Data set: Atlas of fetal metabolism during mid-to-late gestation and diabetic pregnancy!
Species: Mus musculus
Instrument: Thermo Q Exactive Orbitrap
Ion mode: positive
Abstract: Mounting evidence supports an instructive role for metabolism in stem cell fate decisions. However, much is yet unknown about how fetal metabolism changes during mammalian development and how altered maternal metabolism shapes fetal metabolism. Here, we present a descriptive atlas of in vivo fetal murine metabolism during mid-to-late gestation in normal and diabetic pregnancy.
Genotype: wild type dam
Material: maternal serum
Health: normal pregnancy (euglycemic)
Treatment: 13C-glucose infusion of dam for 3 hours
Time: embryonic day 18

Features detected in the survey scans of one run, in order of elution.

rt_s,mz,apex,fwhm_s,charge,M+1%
247,237.195,3.0e4,237,-,-
247,324.127,2.9e4,38,-,-
247,269.148,2.8e4,32,-,-
247,158.122,2.8e4,32,-,-
247,144.081,2.7e4,16,-,-
247,91.054,2.7e4,35,-,-
247,526.216,2.7e4,25,-,-
247,297.163,2.1e4,13,-,-
247,406.184,1.9e4,16,-,-
247,242.157,1.9e4,89,-,-
247,156.065,1.8e4,54,-,-
247,104.059,1.6e4,54,-,-
247,182.047,1.4e4,35,-,-
250,162.076,2.0e5,38,-,-
250,166.057,9.5e4,19,-,-
250,147.112,7.9e4,38,-,-
250,301.138,7.0e4,31,-,-
250,166.077,6.1e4,41,-,-
250,144.982,5.8e4,136,-,-
250,313.174,5.0e4,133,-,-
250,141.048,4.4e4,25,-,-
250,213.134,4.3e4,38,-,-
250,376.040,4.1e4,44,-,-
250,200.091,3.4e4,48,-,-
250,341.095,3.0e4,38,-,-
250,344.105,2.5e4,35,-,-
250,150.076,2.1e4,32,-,-
250,421.135,1.8e4,25,-,-
250,226.023,1.5e4,16,-,-
253,166.116,7.1e4,25,-,-
253,241.106,7.1e4,48,-,-
253,302.158,5.9e4,19,-,-
253,339.089,3.8e4,38,-,-
253,141.022,3.8e4,44,-,-
253,781.250,3.4e4,19,-,-
253,158.066,3.3e4,35,-,-
253,201.051,3.2e4,41,-,-
253,212.052,3.0e4,41,-,-
253,184.117,2.9e4,28,-,-
253,107.049,2.6e4,19,-,-
253,168.122,2.1e4,19,-,-
253,137.098,1.9e4,13,-,-
253,263.088,1.7e4,35,-,-
253,183.068,1.6e4,16,-,-
256,119.070,1.2e5,22,-,-
256,258.080,6.4e4,22,-,-
256,88.054,6.0e4,16,-,-
256,159.062,5.5e4,19,-,-
256,302.123,5.2e4,19,-,-
256,252.124,4.9e4,19,-,-
256,228.122,4.2e4,149,-,-
256,101.060,3.9e4,22,-,-
256,298.166,3.4e4,13,-,-
256,480.160,2.9e4,29,-,-
256,398.219,2.6e4,31,-,-
256,281.139,2.4e4,13,-,-
256,361.137,2.2e4,35,-,-
256,189.148,1.7e4,80,-,-
260,212.061,1.2e5,29,-,-
260,88.067,8.3e4,13,-,-
260,254.139,7.3e4,16,-,-
260,178.085,5.5e4,35,-,-
260,269.073,5.3e4,32,-,-
260,299.162,5.0e4,13,-,-
260,88.085,4.7e4,16,-,-
260,252.053,3.4e4,29,-,-
260,208.098,3.0e4,13,-,-
260,247.091,2.9e4,22,-,-
260,89.073,1.7e4,13,-,-
260,210.113,1.5e4,19,-,-
263,212.111,1.7e5,22,-,-
263,262.164,1.2e5,38,-,-
263,268.174,9.9e4,19,-,-
263,175.071,8.6e4,22,-,-
263,383.216,4.3e4,139,-,-
263,129.102,4.0e4,13,-,-
263,312.146,3.6e4,22,-,-
263,372.147,3.2e4,28,-,-
263,438.194,2.9e4,13,-,-
263,148.060,2.7e4,51,-,-
263,144.078,2.7e4,25,-,-
263,340.092,2.7e4,38,-,-
263,164.037,2.3e4,16,-,-
263,144.125,2.1e4,28,-,-
263,147.076,1.9e4,35,-,-
263,104.082,1.4e4,83,-,-
266,137.045,3.5e5,29,1,6
266,144.082,1.4e5,16,-,-
266,144.147,1.2e5,22,-,-
266,148.096,1.1e5,22,-,-
266,118.050,9.3e4,53,-,-
266,137.026,6.3e4,22,-,-
266,344.191,5.1e4,56,-,-
266,297.179,3.9e4,22,-,-
266,382.199,3.6e4,103,-,-
266,350.143,3.3e4,29,-,-
266,372.200,2.8e4,13,-,-
266,412.232,2.7e4,13,-,-
266,240.108,2.7e4,35,-,-
266,194.047,2.5e4,22,-,-
266,434.332,2.3e4,56,-,-
266,330.058,2.3e4,29,-,-
266,492.231,2.0e4,16,-,-
266,111.055,1.8e4,152,-,-
266,169.133,1.7e4,83,-,-
266,619.160,1.6e4,77,-,-
266,332.184,1.5e4,41,-,-
269,132.060,2.9e5,16,-,-
269,204.152,2.6e5,13,-,-
269,176.065,4.6e4,25,-,-
269,470.238,4.3e4,25,-,-
269,159.027,3.3e4,25,-,-
269,317.096,3.0e4,35,-,-
269,325.142,2.5e4,57,-,-
269,107.070,1.6e4,28,-,-
272,132.096,3.7e5,19,-,-
272,204.089,3.5e5,29,1,9
272,268.139,1.9e5,28,-,-
272,133.099,1.9e5,19,-,-
272,132.095,1.5e5,28,-,-
272,144.083,1.4e5,16,-,-
272,326.179,1.2e5,25,-,-
272,132.090,1.0e5,32,-,-
272,132.110,9.9e4,47,-,-
272,117.138,9.8e4,19,-,-
272,144.097,8.8e4,25,-,-
272,258.094,8.1e4,28,-,-
272,258.107,7.1e4,28,-,-
272,233.041,7.0e4,28,-,-
272,200.175,6.9e4,19,-,-
272,341.155,6.0e4,29,-,-
272,219.169,4.9e4,22,-,-
272,145.099,4.5e4,25,-,-
272,413.372,4.0e4,32,-,-
272,157.060,3.4e4,29,-,-
272,178.082,3.0e4,25,-,-
272,86.088,2.7e4,32,-,-
272,618.388,2.6e4,32,-,-
272,293.169,2.5e4,16,-,-
272,250.079,2.5e4,28,-,-
272,532.127,2.4e4,19,-,-
272,411.145,2.4e4,13,-,-
272,267.119,2.3e4,16,-,-
272,86.118,1.9e4,19,-,-
275,221.091,1.7e5,32,1,13
275,144.121,1.1e5,25,-,-
275,85.028,9.8e4,16,-,-
275,399.017,9.7e4,35,-,-
275,144.055,9.7e4,35,-,-
275,321.040,9.1e4,35,-,-
275,455.186,8.7e4,22,-,-
275,420.178,6.7e4,25,-,-
275,136.075,5.5e4,22,-,-
275,508.130,5.4e4,28,-,-
275,210.078,5.2e4,41,-,-
275,232.128,5.2e4,38,-,-
275,267.133,3.2e4,29,-,-
275,144.089,3.1e4,35,-,-
275,360.067,2.7e4,53,-,-
275,398.021,2.1e4,25,-,-
275,243.072,2.0e4,19,-,-
275,314.135,1.9e4,28,-,-
275,174.054,1.5e4,16,-,-
278,204.046,3.4e5,22,-,-
278,231.073,3.2e5,25,1,14
278,198.087,2.8e5,31,1,9
278,193.094,1.8e5,66,1,10
278,192.065,1.3e5,29,-,-
278,144.057,8.5e4,38,-,-
278,121.108,8.4e4,28,-,-
278,514.310,7.5e4,38,-,-
278,342.310,7.4e4,41,-,-
278,121.067,6.3e4,28,-,-
278,430.153,6.2e4,29,-,-
278,168.076,6.1e4,35,-,-
278,205.157,5.2e4,25,-,-
278,439.183,5.0e4,22,-,-
278,247.047,4.7e4,25,-,-
278,376.231,4.0e4,29,-,-
278,197.053,3.9e4,31,-,-
278,391.282,3.8e4,275,-,-
278,610.104,3.8e4,32,-,-
278,144.113,2.9e4,38,-,-
278,161.091,2.8e4,35,-,-
278,84.081,2.8e4,50,-,-
278,469.179,2.3e4,19,-,-
278,325.177,2.3e4,25,-,-
278,115.123,2.3e4,66,-,-
278,86.076,2.0e4,31,-,-
278,366.210,2.0e4,19,-,-
278,75.031,1.7e4,22,-,-
282,132.097,3.4e5,25,-,-
282,370.232,2.9e5,44,1,20
282,122.069,1.4e5,28,-,-
282,205.120,1.4e5,28,-,-
282,102.066,1.2e5,34,-,-
282,132.123,9.8e4,34,-,-
282,261.120,5.5e4,63,-,-
282,152.070,4.5e4,41,-,-
282,241.078,4.0e4,28,-,-
282,413.140,2.8e4,28,-,-
282,120.077,2.7e4,38,-,-
282,86.118,2.3e4,25,-,-
282,320.044,2.1e4,25,-,-
285,204.132,3.6e5,31,-,-
285,204.043,3.0e5,19,-,-
285,132.106,2.4e5,44,-,-
285,118.119,2.0e5,13,-,-
285,118.080,1.4e5,34,-,-
285,204.135,1.4e5,25,-,-
285,85.028,1.1e5,16,-,-
285,134.108,1.1e5,44,-,-
285,132.121,1.0e5,53,-,-
285,204.138,9.8e4,28,-,-
285,209.068,9.0e4,63,-,-
285,121.057,8.1e4,34,-,-
285,145.049,7.7e4,35,-,-
285,201.195,6.8e4,19,-,-
285,186.112,6.3e4,50,-,-
285,219.096,5.8e4,38,-,-
285,121.076,4.8e4,19,-,-
285,217.117,2.4e4,44,-,-
285,274.175,2.2e4,72,-,-
285,76.040,2.1e4,31,-,-
285,400.018,1.7e4,16,-,-
288,132.107,3.7e5,44,-,-
288,202.118,3.3e5,31,1,8
288,132.092,1.5e5,22,-,-
288,132.108,1.5e5,41,-,-
288,118.096,1.2e5,12,-,-
288,121.086,1.1e5,25,-,-
288,121.036,9.8e4,22,-,-
288,204.160,7.1e4,25,-,-
288,263.195,5.6e4,38,-,-
288,174.112,5.3e4,44,-,-
288,132.125,5.1e4,31,-,-
288,211.143,3.8e4,59,-,-
288,176.139,2.3e4,25,-,-
288,251.053,1.8e4,44,-,-
291,132.112,1.8e5,25,-,-
291,132.090,1.6e5,22,-,-
291,204.101,1.4e5,15,-,-
291,204.141,1.3e5,25,-,-
291,118.078,1.2e5,18,-,-
291,133.133,1.1e5,19,-,-
291,164.091,7.6e4,41,-,-
291,306.165,6.2e4,41,-,-
291,107.967,5.0e4,18,-,-
291,319.053,4.8e4,22,-,-
291,193.154,4.7e4,22,-,-
291,286.158,3.6e4,34,-,-
291,312.110,3.4e4,44,-,-
291,416.026,2.8e4,38,-,-
291,154.084,2.6e4,38,-,-
291,341.172,2.5e4,28,-,-
291,316.174,2.4e4,22,-,-
291,434.037,2.0e4,31,-,-
291,334.091,2.0e4,19,-,-
294,118.090,3.4e5,28,1,17
294,118.081,3.2e5,15,-,-
294,118.090,3.1e5,28,-,-
294,320.180,3.0e5,22,1,22
294,204.201,2.1e5,22,-,-
294,118.095,1.6e5,19,-,-
294,118.076,1.4e5,25,-,-
294,150.050,8.7e4,18,-,-
294,118.093,6.5e4,28,-,-
294,172.040,6.3e4,19,-,-
294,269.087,5.5e4,34,-,-
294,150.044,3.9e4,22,-,-
294,444.268,3.3e4,44,-,-
294,235.164,3.3e4,22,-,-
294,302.206,2.7e4,34,-,-
294,318.190,2.5e4,19,-,-
294,186.148,2.1e4,62,-,-
294,184.063,2.0e4,25,-,-
294,83.061,1.8e4,82,-,-
297,211.068,2.6e5,22,1,20
297,150.039,2.0e5,28,-,-
297,150.079,1.9e5,25,-,-
297,130.050,1.4e5,34,1,13
297,218.138,1.2e5,31,-,-
297,280.138,7.0e4,34,1,30
297,190.082,5.8e4,25,-,-
297,388.188,4.7e4,28,-,-
297,227.042,4.5e4,19,-,-
297,194.022,3.0e4,15,-,-
297,276.079,2.6e4,65,-,-
297,133.079,2.2e4,133,-,-
300,104.053,3.1e5,22,-,-
300,361.144,2.2e5,31,1,15
300,118.069,1.6e5,22,-,-
300,151.057,1.4e5,25,-,-
300,338.136,1.3e5,18,1,27
300,354.146,1.1e5,22,-,-
300,118.105,9.8e4,19,-,-
300,213.122,9.0e4,62,-,-
300,151.055,7.0e4,34,-,-
300,192.096,5.1e4,34,-,-
300,102.055,4.6e4,34,-,-
300,445.163,4.0e4,66,-,-
300,155.044,2.8e4,22,-,-
300,98.096,2.1e4,28,-,-
300,193.133,2.0e4,19,-,-
300,274.273,1.7e4,44,-,-
303,150.108,2.1e5,15,-,-
303,150.076,2.0e5,22,-,-
303,150.010,2.0e5,16,-,-
303,150.036,1.9e5,16,-,-
303,431.167,1.8e5,16,-,-
303,765.224,1.7e5,25,1,44
303,393.175,1.4e5,22,1,35
303,150.052,1.4e5,25,-,-
303,249.060,9.3e4,19,-,-
303,336.191,6.8e4,19,-,-
303,150.033,6.7e4,19,-,-
303,674.211,5.0e4,34,1,62
303,176.128,4.6e4,37,-,-
303,473.176,3.8e4,22,-,-
303,438.165,3.5e4,15,-,-
303,154.044,3.5e4,152,-,-
303,75.133,3.4e4,34,-,-
303,171.076,2.5e4,22,-,-
303,174.148,2.2e4,28,-,-
303,146.055,1.9e4,19,-,-
303,283.073,1.9e4,13,-,-
307,150.009,1.6e5,28,-,-
307,205.106,1.3e5,16,-,-
307,375.201,1.1e5,22,1,19
307,134.100,6.0e4,31,-,-
307,205.109,5.9e4,25,-,-
307,212.103,5.5e4,82,-,-
307,188.003,5.3e4,22,-,-
307,150.082,5.0e4,22,-,-
307,160.075,3.7e4,28,-,-
307,74.023,2.0e4,25,-,-
310,144.080,3.3e5,25,1,10
310,820.263,2.6e5,19,1,63
310,159.091,2.2e5,28,-,-
310,170.059,1.7e5,25,-,-
310,118.065,1.7e5,25,-,-
310,119.016,1.5e5,25,-,-
310,206.094,1.5e5,22,-,-
310,136.042,1.3e5,25,-,-
310,150.065,9.7e4,19,-,-
310,308.159,9.5e4,22,-,-
310,172.060,7.3e4,28,-,-
310,143.072,6.6e4,25,-,-
310,130.064,5.9e4,25,-,-
310,142.065,4.0e4,28,-,-
310,117.056,3.8e4,22,-,-
310,449.104,3.6e4,15,-,-
313,205.176,2.1e5,25,-,-
313,205.130,1.8e5,19,-,-
313,132.080,1.6e5,25,-,-
313,205.020,1.5e5,31,1,16
313,162.112,1.5e5,28,-,-
313,116.107,1.3e5,25,-,-
313,132.065,1.2e5,25,-,-
313,327.006,8.8e4,49,-,-
313,152.047,8.4e4,330,-,-
313,188.137,8.2e4,28,-,-
313,205.084,8.0e4,34,-,-
313,188.099,8.0e4,28,-,-
313,218.113,7.7e4,28,-,-
313,443.227,6.9e4,25,-,-
313,205.061,6.8e4,22,-,-
313,427.122,6.0e4,15,-,-
313,173.128,5.8e4,66,-,-
313,188.079,4.6e4,16,-,-
313,227.090,3.2e4,16,-,-
313,171.099,1.8e4,81,-,-
313,141.113,1.7e4,19,-,-
313,379.159,1.6e4,28,-,-
316,147.076,2.5e5,25,-,-
316,315.157,2.2e5,43,-,-
316,276.195,7.0e4,123,-,-
316,129.066,6.6e4,28,-,-
316,426.185,6.5e4,19,-,-
316,134.076,5.6e4,28,-,-
316,199.063,5.0e4,25,-,-
316,117.102,4.5e4,31,-,-
316,587.091,4.2e4,25,-,-
316,208.059,4.2e4,28,-,-
316,257.148,4.1e4,46,-,-
316,212.137,3.7e4,37,-,-
316,134.112,3.1e4,22,-,-
316,177.069,3.0e4,43,-,-
316,138.012,2.8e4,22,-,-
316,188.091,2.6e4,46,-,-
316,124.097,2.5e4,105,-,-
316,467.041,2.2e4,34,-,-
316,213.159,1.6e4,40,-,-
319,159.076,2.3e5,25,-,-
319,483.117,1.3e5,22,1,25
319,114.055,1.2e5,25,-,-
319,509.114,9.6e4,19,-,-
319,201.086,8.2e4,31,-,-
319,261.083,7.9e4,22,-,-
319,201.041,6.8e4,18,-,-
